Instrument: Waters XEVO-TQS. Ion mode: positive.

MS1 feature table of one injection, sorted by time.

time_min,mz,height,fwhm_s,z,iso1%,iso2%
1.18,121.756,4.3e6,41,-,-,-
1.18,155.232,4.1e6,51,-,-,-
1.24,184.740,4.2e6,51,-,-,-
1.29,122.268,4.0e6,13,-,-,-
1.29,278.704,3.9e6,54,-,-,-
1.34,368.252,4.3e6,44,-,-,-
1.34,279.152,4.0e6,112,-,-,-
1.39,344.953,4.2e6,89,-,-,-
1.39,163.937,3.8e6,19,-,-,-
1.45,172.962,4.3e6,51,-,-,-
1.45,215.784,4.0e6,35,-,-,-
1.45,337.016,4.0e6,63,-,-,-
1.45,368.316,3.6e6,51,-,-,-
1.50,216.744,4.3e6,35,-,-,-
1.50,97.561,4.3e6,32,-,-,-
1.50,368.060,4.2e6,60,-,-,-
1.50,159.009,4.1e6,35,-,-,-
1.55,123.676,4.4e6,28,-,-,-
1.55,216.872,4.4e6,47,-,-,-
1.55,384.894,4.2e6,19,-,-,-
1.55,361.723,4.2e6,44,-,-,-
1.55,158.689,3.9e6,54,-,-,-
1.60,334.263,4.4e6,44,-,-,-
1.60,305.396,4.3e6,32,-,-,-
1.60,300.979,4.0e6,41,-,-,-
1.60,385.022,4.0e6,28,-,-,-
1.60,140.574,3.7e6,38,-,-,-
1.66,422.019,4.4e6,44,-,-,-
1.66,166.114,4.4e6,22,-,-,-
1.66,369.980,3.8e6,32,-,-,-
1.71,337.144,4.3e6,28,-,-,-
1.71,422.083,4.2e6,47,-,-,-
1.71,334.135,4.1e6,32,-,-,-
1.71,182.308,3.9e6,19,-,-,-
1.71,422.339,3.8e6,44,-,-,-
1.71,158.625,3.7e6,25,-,-,-
1.71,269.039,3.7e6,35,-,-,-
1.76,422.275,3.9e6,38,-,-,-
1.76,232.554,3.8e6,16,-,-,-
1.87,278.704,3.2e6,25,-,-,-
1.92,395.263,2.8e6,41,-,-,-
1.92,269.231,1.9e6,28,-,-,-
1.97,336.632,2.6e6,51,-,-,-
1.97,361.851,2.3e6,25,-,-,-
2.08,336.696,2.1e6,41,-,-,-
2.18,395.327,2.7e6,47,-,-,-
2.24,268.975,1.8e6,22,-,-,-
2.29,394.623,2.3e6,47,-,-,-
2.29,384.766,1.5e6,22,-,-,-
2.34,394.687,3.1e6,38,-,-,-
2.40,394.943,3.0e6,70,-,-,-
2.40,395.071,2.8e6,123,-,-,-
2.40,337.272,1.8e6,28,-,-,-
2.40,162.337,1.6e6,25,-,-,-
2.40,268.847,1.1e6,19,-,-,-
2.45,395.199,3.1e6,54,-,-,-
2.45,157.216,1.9e6,25,-,-,-
2.45,215.848,1.3e6,25,-,-,-
2.50,394.815,2.8e6,28,-,-,-
2.55,146.975,1.7e6,28,-,-,-
2.61,118.811,4.1e6,47,-,-,-
2.61,118.747,3.6e6,51,-,-,-
2.61,162.273,3.1e6,54,-,-,-
2.61,179.363,3.0e6,44,-,-,-
2.61,176.995,2.3e6,35,-,-,-
2.61,337.208,1.8e6,25,-,-,-
2.61,216.104,1.8e6,22,-,-,-
2.66,164.129,2.9e6,66,-,-,-
2.66,144.031,2.5e6,32,-,-,-
2.66,140.638,1.7e6,38,-,-,-
2.66,163.489,1.3e6,28,-,-,-
2.71,119.323,2.8e6,32,-,-,-
2.71,156.768,2.2e6,41,-,-,-
2.71,182.820,2.1e6,38,-,-,-
2.71,154.976,1.9e6,47,-,-,-
2.71,154.784,1.9e6,44,-,-,-
2.71,164.257,1.8e6,28,-,-,-
2.71,394.559,1.3e6,41,-,-,-
2.76,164.001,4.3e6,13,-,-,-
2.76,164.065,4.3e6,28,-,-,-
2.76,161.569,4.2e6,66,-,-,-
2.76,161.505,4.2e6,63,-,-,-
2.76,141.982,4.2e6,35,-,-,-
2.76,162.209,4.1e6,63,-,-,-
2.76,163.937,3.6e6,44,-,-,-
2.76,163.681,3.3e6,54,-,-,-
2.76,165.217,3.2e6,47,-,-,-
2.76,163.745,3.2e6,47,-,-,-
2.76,269.871,3.1e6,32,-,-,-
2.76,163.809,3.1e6,66,-,-,-
2.76,133.725,3.0e6,22,-,-,-
2.76,269.999,3.0e6,51,-,-,-
2.76,163.873,2.9e6,25,-,-,-
2.76,163.617,2.9e6,60,-,-,-
2.76,123.740,2.8e6,66,-,-,-
2.76,133.917,2.8e6,16,-,-,-
2.76,297.458,2.8e6,41,-,-,-
2.76,144.095,2.7e6,25,-,-,-
2.76,297.651,2.6e6,28,-,-,-
2.76,133.981,2.6e6,25,-,-,-
